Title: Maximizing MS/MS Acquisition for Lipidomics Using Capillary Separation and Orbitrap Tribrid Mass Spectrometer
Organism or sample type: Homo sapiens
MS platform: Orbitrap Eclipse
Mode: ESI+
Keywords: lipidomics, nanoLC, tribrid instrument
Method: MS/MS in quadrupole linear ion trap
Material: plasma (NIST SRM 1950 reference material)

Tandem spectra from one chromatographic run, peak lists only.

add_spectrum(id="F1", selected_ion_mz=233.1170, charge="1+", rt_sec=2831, peak_list={56.983: 1000, 177.048: 503, 121.068: 410, 95.102: 377, 68.992: 348, 215.104: 267, 83.073: 249, 190.967: 245, 58.895: 232, 205.128: 224, 178.022: 222, 104.954: 219, 163.047: 199, 119.080: 196, 81.039: 191, 135.070: 190, 149.084: 190, 197.097: 181, 106.868: 154, 159.058: 144, 147.126: 134, 131.076: 128, 85.118: 127, 171.076: 111, 54.957: 110, 175.057: 103, 161.020: 102, 78.998: 101, 92.975: 96, 109.090: 94, 133.121: 92, 218.154: 91, 145.021: 90, 173.185: 89, 217.097: 88, 142.933: 80})

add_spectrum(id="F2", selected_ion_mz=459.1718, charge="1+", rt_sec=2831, peak_list={300.049: 1000, 239.136: 945, 226.050: 919, 148.961: 886, 240.012: 798, 298.922: 787, 167.076: 738, 225.161: 720, 221.021: 639, 383.353: 612, 224.794: 494, 222.077: 493, 159.061: 452, 150.023: 444, 281.251: 289, 74.022: 229, 167.880: 227, 90.959: 224, 296.179: 223, 72.976: 213, 369.872: 158, 284.750: 153, 400.274: 151, 119.006: 150, 299.352: 145, 145.077: 143, 314.045: 126, 246.061: 125, 300.913: 124, 215.068: 123, 426.929: 114, 294.942: 113, 209.171: 109, 184.047: 107, 382.170: 103, 171.005: 103})

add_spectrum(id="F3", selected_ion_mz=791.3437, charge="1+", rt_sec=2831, peak_list={184.026: 1000, 315.303: 594, 314.271: 448, 102.089: 410, 142.073: 181, 651.286: 158, 468.986: 62, 264.218: 57, 706.253: 55, 147.092: 50, 651.937: 46, 120.939: 46, 775.708: 45, 739.554: 42, 548.281: 42, 262.897: 42, 125.060: 41, 764.536: 39, 575.408: 38, 577.726: 37, 613.203: 37, 580.874: 36, 524.777: 36, 579.096: 36, 522.087: 36, 214.083: 35, 733.588: 35, 541.923: 34, 626.822: 34, 732.261: 34, 503.286: 32, 619.654: 31})

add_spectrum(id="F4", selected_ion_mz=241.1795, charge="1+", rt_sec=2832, peak_list={56.978: 1000, 54.962: 732, 83.081: 553, 105.133: 537, 138.967: 532, 223.118: 529, 69.047: 472, 95.059: 446, 97.012: 407, 114.115: 397, 81.004: 372, 125.106: 352, 107.071: 336, 185.096: 335, 71.092: 279, 213.050: 268, 181.165: 259, 157.115: 249, 102.030: 248, 195.205: 232, 100.129: 222, 142.149: 176, 72.928: 168, 101.054: 165, 92.988: 160, 171.127: 151, 134.954: 150, 167.168: 144, 67.026: 138, 128.944: 138, 111.057: 137, 119.119: 133, 150.956: 123, 224.913: 123, 144.918: 111, 163.104: 111})

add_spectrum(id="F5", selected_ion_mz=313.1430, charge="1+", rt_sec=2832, peak_list={139.079: 1000, 203.044: 855, 90.977: 709, 226.081: 608, 148.999: 572, 121.113: 540, 54.912: 537, 81.105: 476, 56.971: 375, 71.007: 372, 92.073: 324, 185.083: 278, 82.058: 235, 227.024: 213, 225.034: 209, 150.953: 179, 97.101: 155, 69.031: 154, 149.966: 145, 55.990: 128, 95.081: 99, 159.017: 98, 111.150: 90, 297.060: 84, 131.056: 78, 109.027: 77, 135.036: 75, 98.981: 75, 128.968: 60, 173.040: 58, 213.155: 55, 258.914: 53, 199.068: 50, 186.836: 47, 66.946: 47, 273.312: 46})

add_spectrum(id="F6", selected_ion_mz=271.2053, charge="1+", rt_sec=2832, peak_list={142.046: 1000, 129.993: 694, 88.012: 520, 54.985: 325, 99.015: 221, 56.972: 194, 201.082: 193, 95.089: 188, 147.058: 178, 101.049: 172, 214.948: 170, 109.007: 162, 228.991: 160, 160.985: 138, 82.999: 135, 100.137: 128, 71.015: 127, 81.079: 118, 211.211: 109, 189.099: 98, 163.000: 95, 127.132: 86, 133.053: 85, 123.138: 85, 169.220: 82, 187.111: 80, 111.111: 77, 154.933: 74, 159.122: 70, 107.032: 69, 145.053: 68, 149.082: 67, 139.028: 52, 175.127: 50, 97.048: 50, 235.120: 44})

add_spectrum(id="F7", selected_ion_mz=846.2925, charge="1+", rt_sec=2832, peak_list={224.979: 1000, 220.957: 856, 298.883: 707, 369.040: 576, 148.865: 471, 238.942: 398, 295.277: 397, 354.941: 315, 428.934: 291, 286.026: 250, 656.112: 214, 281.072: 204, 438.760: 202, 227.015: 190, 427.658: 189, 134.026: 179, 549.185: 173, 294.855: 169, 353.041: 168, 810.353: 161, 633.795: 157, 641.899: 147, 167.008: 146, 497.441: 145, 469.803: 144, 426.071: 142, 573.781: 140, 681.875: 138, 717.922: 137, 434.907: 133, 347.138: 127, 296.023: 120, 286.345: 120, 636.082: 111, 750.682: 108, 369.385: 101})

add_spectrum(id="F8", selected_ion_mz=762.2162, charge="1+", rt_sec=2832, peak_list={184.055: 1000, 185.038: 297, 186.011: 116, 102.062: 101})

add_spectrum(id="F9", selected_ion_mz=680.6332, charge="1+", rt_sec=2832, peak_list={551.362: 1000, 607.414: 654, 495.314: 557, 312.270: 431, 662.398: 261, 663.487: 242, 430.798: 202, 388.715: 156, 556.998: 126, 472.954: 125, 528.292: 108, 210.086: 98, 469.864: 92, 209.232: 85, 644.836: 82, 336.977: 81, 472.652: 80, 375.784: 79, 102.075: 76, 645.642: 75, 378.018: 72, 361.011: 66, 149.019: 66, 454.537: 66, 530.479: 62, 514.686: 62, 369.134: 59, 242.940: 58, 396.341: 56, 258.304: 55, 585.057: 54, 588.637: 53, 548.957: 53, 553.493: 53, 540.331: 52, 99.060: 52})

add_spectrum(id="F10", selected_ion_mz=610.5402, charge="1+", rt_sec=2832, peak_list={610.545: 1000, 355.047: 977, 285.030: 304, 239.220: 274, 575.583: 207, 299.033: 203, 72.991: 182, 339.160: 147, 313.182: 116, 337.387: 103, 123.118: 90, 221.091: 82, 90.996: 76, 301.225: 72, 185.211: 70, 102.124: 66, 372.859: 64, 148.936: 64, 408.110: 59, 429.133: 59, 326.395: 58, 239.803: 55, 462.835: 55, 358.750: 50, 257.033: 48, 393.939: 48, 454.115: 47, 483.944: 45, 353.155: 45, 493.872: 43, 355.808: 43, 197.848: 43, 542.870: 43, 280.984: 41, 574.652: 41, 83.072: 41})

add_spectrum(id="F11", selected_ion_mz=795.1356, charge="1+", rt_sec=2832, peak_list={509.916: 1000, 552.064: 773, 551.754: 484, 525.008: 460, 651.784: 352, 509.615: 325, 557.018: 318, 183.937: 314, 467.710: 311, 103.090: 304, 524.338: 292, 440.691: 283, 483.981: 275, 184.970: 249, 584.849: 244, 510.395: 216, 384.755: 213, 676.176: 199, 367.049: 171, 358.933: 151, 368.879: 150, 308.232: 148, 705.025: 148, 777.509: 137, 481.953: 137, 689.167: 133, 588.098: 130, 617.533: 128, 263.935: 125, 546.067: 125, 646.730: 110, 772.166: 108, 599.644: 108, 641.987: 107, 633.089: 105, 583.754: 104})

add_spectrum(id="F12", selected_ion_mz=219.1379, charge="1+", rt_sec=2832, peak_list={99.991: 1000, 156.075: 190, 111.971: 144, 111.002: 115, 174.099: 88, 54.937: 75, 83.074: 68, 154.871: 53, 129.098: 53, 55.910: 50, 172.987: 46, 160.167: 43})

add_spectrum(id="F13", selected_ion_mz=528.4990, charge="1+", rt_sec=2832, peak_list={102.111: 1000, 184.037: 309, 104.087: 167, 103.118: 131, 511.494: 77})

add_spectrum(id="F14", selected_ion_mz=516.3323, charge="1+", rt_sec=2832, peak_list={102.110: 1000, 88.105: 325, 355.320: 174, 327.077: 61, 85.066: 42, 415.016: 34, 127.043: 30})

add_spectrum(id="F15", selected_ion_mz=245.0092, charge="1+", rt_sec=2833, peak_list={119.003: 1000, 99.073: 807, 163.052: 804, 160.978: 722, 54.913: 633, 84.077: 537, 217.148: 527, 83.067: 484, 147.048: 443, 144.915: 429, 227.159: 369, 56.993: 359, 55.929: 347, 80.925: 344, 73.021: 330, 203.201: 326, 109.134: 324, 111.046: 305, 159.016: 301, 94.967: 277, 183.071: 269, 92.986: 237, 175.178: 223, 219.019: 207, 185.030: 199, 161.949: 196, 188.948: 194, 114.958: 192, 187.235: 191, 171.216: 187, 105.068: 181, 201.000: 177, 157.128: 177, 91.108: 165, 142.896: 162, 141.111: 159})

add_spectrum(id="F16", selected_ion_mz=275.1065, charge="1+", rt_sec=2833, peak_list={275.110: 1000, 105.006: 914, 197.070: 406, 123.140: 247, 257.167: 228, 56.971: 112, 217.094: 111, 163.008: 105, 179.070: 101, 111.141: 101, 149.061: 96, 89.102: 87, 121.013: 86, 173.134: 82, 233.063: 69, 71.077: 65, 69.034: 63, 135.155: 61, 159.114: 61, 80.979: 60, 161.121: 59, 107.018: 59, 174.940: 55, 83.105: 54, 93.105: 53, 190.912: 53, 258.025: 50, 177.116: 50, 155.139: 49, 150.999: 47, 137.140: 46, 214.929: 45, 147.022: 42, 189.013: 41, 84.882: 41, 144.997: 37})

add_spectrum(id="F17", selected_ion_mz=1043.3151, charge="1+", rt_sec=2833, peak_list={552.931: 1000, 384.775: 789, 510.918: 686, 525.852: 604, 356.685: 453, 584.924: 364, 441.754: 355, 426.707: 285, 483.746: 260, 468.719: 181, 775.811: 175, 562.917: 173, 524.763: 146, 398.695: 126, 876.363: 125, 605.032: 124, 609.347: 121, 520.872: 113, 400.940: 107, 583.025: 107, 425.028: 107, 476.156: 103, 586.835: 102, 965.942: 100, 468.210: 98, 198.126: 96, 469.176: 89, 759.865: 87, 509.782: 85, 557.882: 84, 526.247: 83, 455.712: 82, 525.088: 81, 403.171: 81, 399.432: 79, 440.533: 77})

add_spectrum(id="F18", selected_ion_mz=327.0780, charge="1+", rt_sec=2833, peak_list={238.978: 1000, 221.074: 983, 224.959: 445, 99.053: 215, 56.998: 105, 234.005: 101, 72.963: 86, 102.138: 76, 243.855: 62, 123.157: 58, 227.075: 57, 215.939: 56, 91.029: 46, 293.283: 34, 90.069: 32, 68.936: 31, 85.080: 30})

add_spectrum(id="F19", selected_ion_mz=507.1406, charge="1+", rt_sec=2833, peak_list={381.824: 1000, 123.002: 646, 353.691: 574, 424.047: 235, 88.109: 228, 354.150: 174, 465.767: 155, 395.868: 119, 395.373: 110, 124.097: 82, 480.085: 76, 102.075: 75, 331.004: 75, 252.309: 74, 296.133: 73, 255.072: 67, 70.042: 65, 354.955: 64, 474.006: 61, 239.252: 61, 381.130: 57, 444.071: 57, 104.124: 55, 384.404: 55, 431.225: 54, 59.001: 52, 437.672: 51, 202.039: 50, 383.434: 50, 234.137: 49, 424.979: 47, 368.070: 45, 473.411: 44, 167.206: 42, 391.813: 41, 427.692: 41})

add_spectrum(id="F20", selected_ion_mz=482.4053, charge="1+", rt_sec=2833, peak_list={133.116: 1000, 89.036: 993, 102.106: 747, 370.655: 495, 56.977: 444, 283.341: 430, 354.668: 423, 104.063: 416, 398.897: 404, 465.358: 349, 85.096: 288, 398.312: 285, 142.130: 267, 95.126: 247, 297.014: 204, 312.235: 199, 244.194: 194, 143.163: 186, 71.049: 166, 426.805: 166, 88.072: 162, 334.737: 147, 277.226: 141, 326.193: 135, 177.087: 128, 100.092: 123, 219.205: 122, 149.982: 120, 72.002: 117, 393.796: 115, 357.680: 114, 344.933: 109, 408.357: 108, 301.165: 106, 342.354: 105, 356.024: 103})

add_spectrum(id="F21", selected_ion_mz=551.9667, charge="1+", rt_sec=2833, peak_list={383.786: 1000, 425.728: 729, 239.105: 402, 221.069: 250, 467.729: 244, 509.927: 240, 468.057: 237, 241.043: 218, 225.108: 208, 371.077: 175, 239.951: 167, 223.083: 163, 382.662: 156, 301.014: 151, 227.029: 147, 355.961: 143, 297.045: 118, 299.029: 116, 166.990: 100, 295.166: 96, 300.092: 93, 148.928: 70, 401.823: 70, 369.034: 69, 222.025: 64, 354.975: 56, 91.051: 53, 169.010: 47, 357.086: 46, 398.005: 41, 485.735: 38, 359.128: 36, 225.939: 36, 443.760: 34, 370.218: 33})

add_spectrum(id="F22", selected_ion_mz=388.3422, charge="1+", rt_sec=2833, peak_list={129.002: 1000, 146.990: 432, 110.988: 432, 101.018: 255, 71.083: 208, 355.014: 127, 56.951: 120, 227.034: 88, 225.972: 86, 90.988: 81, 102.040: 65, 222.192: 61, 285.215: 55, 240.150: 46, 241.168: 45, 149.048: 43, 227.945: 42, 149.958: 38, 73.059: 37, 223.928: 36, 166.993: 34, 169.063: 33, 239.286: 33, 75.012: 32, 161.984: 32, 54.923: 31, 223.109: 31, 85.087: 31})

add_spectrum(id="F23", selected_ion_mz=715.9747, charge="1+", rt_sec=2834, peak_list={426.741: 1000, 384.812: 937, 510.855: 890, 578.924: 656, 469.009: 606, 514.805: 550, 483.847: 430, 441.746: 416, 605.991: 408, 542.953: 353, 356.782: 334, 521.887: 308, 591.974: 298, 400.836: 277, 536.836: 196, 472.781: 183, 564.898: 166, 563.878: 165, 425.825: 160, 382.745: 128, 495.816: 123, 482.817: 108, 398.843: 103, 399.960: 100, 442.650: 97, 526.909: 95, 424.707: 95, 549.858: 92, 455.820: 90, 440.749: 82, 509.934: 80, 511.355: 77, 564.214: 77, 371.833: 74, 398.459: 71, 383.684: 65})

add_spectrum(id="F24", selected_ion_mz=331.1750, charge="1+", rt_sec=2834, peak_list={99.016: 1000, 54.916: 120, 56.992: 98, 81.077: 91, 270.967: 83, 107.906: 68, 109.088: 67, 257.214: 66, 91.055: 65, 123.043: 61, 149.060: 59, 229.208: 55, 116.935: 55, 68.961: 53, 313.074: 48, 71.063: 45, 106.970: 41, 121.083: 40, 95.075: 40, 134.972: 38, 137.148: 37, 165.107: 35, 88.051: 34, 100.949: 32, 226.056: 30})

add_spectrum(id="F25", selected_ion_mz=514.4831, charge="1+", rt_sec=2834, peak_list={88.085: 1000, 399.708: 107, 385.848: 105, 371.790: 72, 102.125: 63, 384.711: 49, 426.339: 37, 427.229: 36, 403.376: 35, 357.960: 34})

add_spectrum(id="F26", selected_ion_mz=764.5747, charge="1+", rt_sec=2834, peak_list={102.987: 1000, 604.577: 290, 82.945: 266, 560.327: 266, 697.570: 249, 219.119: 225, 314.331: 221, 648.242: 219, 184.164: 208, 624.736: 204, 723.308: 202, 619.410: 195, 537.018: 195, 583.788: 192, 184.861: 190, 608.575: 189, 732.611: 173, 641.697: 171, 165.024: 163, 139.102: 161, 593.335: 148, 95.084: 146, 195.937: 142, 748.538: 139, 492.538: 131, 582.287: 125, 641.339: 121, 551.081: 120, 465.760: 112, 496.289: 104, 622.902: 99, 109.099: 98, 499.125: 98, 548.973: 94, 445.024: 94, 190.058: 92})

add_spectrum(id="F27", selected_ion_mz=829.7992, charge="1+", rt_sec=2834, peak_list={570.566: 1000, 523.486: 521, 183.970: 250, 646.462: 100, 225.158: 97, 111.147: 46, 95.089: 44, 81.077: 40, 121.021: 36, 83.096: 35, 272.333: 32, 524.401: 31})

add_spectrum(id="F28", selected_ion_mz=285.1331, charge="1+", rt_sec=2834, peak_list={99.083: 1000, 142.039: 978, 144.009: 949, 143.080: 947, 56.966: 781, 88.010: 738, 268.903: 694, 71.082: 634, 54.911: 583, 109.055: 374, 243.097: 367, 89.075: 352, 197.148: 333, 161.003: 320, 69.006: 314, 62.914: 301, 173.168: 292, 123.105: 283, 84.981: 283, 133.051: 248, 270.885: 244, 169.115: 241, 269.260: 222, 82.976: 216, 81.021: 208, 124.938: 188, 225.227: 188, 89.986: 181, 266.988: 170, 97.100: 164, 212.992: 162, 200.999: 144, 67.013: 140, 171.109: 138, 198.971: 138, 162.930: 137})

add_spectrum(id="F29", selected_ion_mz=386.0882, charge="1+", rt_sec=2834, peak_list={357.697: 1000, 226.070: 404, 225.002: 390, 239.954: 224, 222.082: 167, 299.937: 152, 239.086: 142, 221.122: 127, 73.014: 123, 73.970: 113, 296.064: 101, 167.016: 86, 91.015: 80, 148.950: 69, 228.016: 65, 263.079: 61, 299.012: 59, 226.809: 49, 244.948: 48, 356.689: 42, 295.157: 40, 327.013: 39, 218.950: 35, 355.753: 34, 54.945: 33, 150.058: 32, 314.101: 31})

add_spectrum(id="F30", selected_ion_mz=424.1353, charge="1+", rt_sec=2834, peak_list={99.055: 1000, 55.006: 104, 354.007: 84, 133.109: 81, 56.918: 72, 101.053: 72, 381.656: 59, 352.300: 54, 364.193: 39, 223.134: 33, 381.329: 32, 395.909: 31})

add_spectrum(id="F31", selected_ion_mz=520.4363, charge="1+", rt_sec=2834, peak_list={102.110: 1000, 184.034: 600, 104.106: 382, 502.333: 90, 383.276: 88, 299.943: 61, 299.309: 46, 282.205: 45, 159.023: 42, 74.042: 38, 85.109: 32})

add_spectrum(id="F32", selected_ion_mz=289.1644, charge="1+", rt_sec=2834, peak_list={98.991: 1000, 229.089: 228, 57.036: 199, 271.129: 192, 95.083: 173, 109.068: 159, 71.045: 129, 120.940: 127, 197.105: 126, 54.988: 118, 162.994: 97, 178.997: 94, 81.075: 82, 97.119: 78, 110.983: 72, 242.876: 67, 218.811: 65, 191.195: 63, 125.024: 62, 92.999: 61, 123.125: 60, 119.001: 58, 84.939: 56, 175.088: 55, 148.898: 55, 159.038: 54, 73.048: 53, 176.978: 49, 231.194: 47, 146.959: 46, 69.019: 46, 160.865: 42, 82.016: 38, 224.975: 37, 169.108: 36, 254.208: 36})

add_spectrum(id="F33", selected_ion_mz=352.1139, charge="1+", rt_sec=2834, peak_list={99.033: 1000, 101.024: 125, 73.965: 55, 54.940: 50, 282.234: 50, 58.928: 45, 101.881: 44, 202.130: 43, 95.065: 40, 99.958: 37, 127.061: 34, 310.188: 32, 72.898: 32, 334.356: 31})

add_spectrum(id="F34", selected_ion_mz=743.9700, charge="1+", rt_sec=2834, peak_list={184.060: 1000, 88.102: 512, 287.218: 462, 623.989: 279, 622.723: 255, 286.327: 238, 618.056: 225, 457.741: 220, 397.788: 203, 704.899: 202, 439.726: 184, 430.110: 183, 413.990: 179, 684.829: 175, 373.995: 174, 619.694: 169, 705.838: 166, 557.671: 162, 687.066: 160, 309.275: 153, 622.195: 147, 79.944: 134, 499.721: 133, 541.942: 133, 472.725: 130, 444.973: 125, 497.787: 123, 523.064: 121, 528.804: 119, 621.812: 112, 360.064: 111, 568.675: 110, 540.831: 110, 500.039: 108, 472.148: 107, 412.773: 106})

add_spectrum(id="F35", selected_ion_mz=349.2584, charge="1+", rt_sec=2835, peak_list={102.111: 1000, 147.126: 705, 88.109: 288, 229.013: 185, 56.992: 169, 148.914: 144, 331.021: 99, 58.985: 76, 100.044: 75, 97.070: 73, 83.032: 69, 99.128: 68, 197.070: 65, 289.325: 64, 71.091: 59, 115.076: 58, 95.005: 58, 59.991: 53, 201.097: 52, 132.962: 52, 91.109: 49, 213.009: 49, 332.117: 47, 171.989: 46, 69.026: 44, 185.226: 43, 81.031: 42, 135.114: 42, 279.033: 42, 193.104: 41, 118.916: 35, 74.021: 33, 241.013: 32})

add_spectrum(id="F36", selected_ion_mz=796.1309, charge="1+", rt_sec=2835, peak_list={102.135: 1000, 184.101: 798, 553.056: 164, 584.814: 59, 525.804: 51, 553.704: 49, 103.140: 45, 86.100: 43, 552.537: 39, 468.853: 38, 585.248: 31})

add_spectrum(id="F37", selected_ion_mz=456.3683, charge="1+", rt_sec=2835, peak_list={74.086: 1000, 357.082: 353, 85.022: 338, 356.710: 317, 306.110: 303, 88.066: 202, 358.963: 192, 56.913: 189, 249.097: 186, 244.979: 120, 372.729: 119, 421.459: 116, 121.124: 115, 286.233: 113, 197.207: 109, 277.137: 108, 231.084: 85, 95.087: 83, 267.212: 81, 327.188: 81, 228.222: 80, 242.014: 78, 333.251: 78, 221.176: 77, 167.972: 76, 232.091: 74, 179.227: 73, 239.039: 73, 368.075: 73, 414.441: 71, 199.949: 71, 59.940: 70, 90.038: 62, 81.095: 62, 124.139: 61, 97.125: 59})

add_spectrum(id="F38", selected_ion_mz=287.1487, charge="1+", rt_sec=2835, peak_list={98.976: 1000, 111.094: 310, 160.911: 269, 72.914: 239, 56.999: 192, 81.031: 190, 54.913: 188, 95.006: 182, 109.022: 180, 149.084: 167, 62.914: 154, 124.970: 150, 175.030: 141, 121.148: 132, 93.068: 128, 227.267: 123, 271.103: 118, 82.994: 116, 171.087: 114, 225.044: 111, 147.151: 109, 107.110: 109, 70.969: 99, 105.095: 94, 268.989: 92, 144.922: 92, 118.975: 90, 162.889: 71, 244.986: 70, 201.169: 67, 123.076: 67, 78.908: 63, 143.028: 60, 199.068: 59, 182.156: 59, 184.999: 59})

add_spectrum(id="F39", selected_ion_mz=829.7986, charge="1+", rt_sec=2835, peak_list={571.552: 1000, 570.616: 612, 647.459: 456, 184.152: 362, 524.752: 297, 524.299: 207, 523.735: 202, 771.614: 192, 109.098: 119, 225.126: 98, 86.029: 95, 572.161: 85, 80.996: 82, 97.122: 78, 625.331: 76, 570.278: 58, 79.105: 58, 771.225: 56, 147.065: 50, 346.354: 47, 537.328: 47, 427.343: 46, 226.009: 42, 469.384: 41, 523.354: 40, 282.354: 37, 202.119: 36, 299.085: 36, 123.126: 36, 74.003: 34, 592.530: 33, 85.012: 33, 189.123: 31, 562.126: 31, 122.105: 30})

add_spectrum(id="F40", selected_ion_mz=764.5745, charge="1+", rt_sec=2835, peak_list={184.037: 1000, 493.469: 72, 625.545: 68, 103.108: 63, 122.904: 39, 707.435: 34, 679.403: 33})
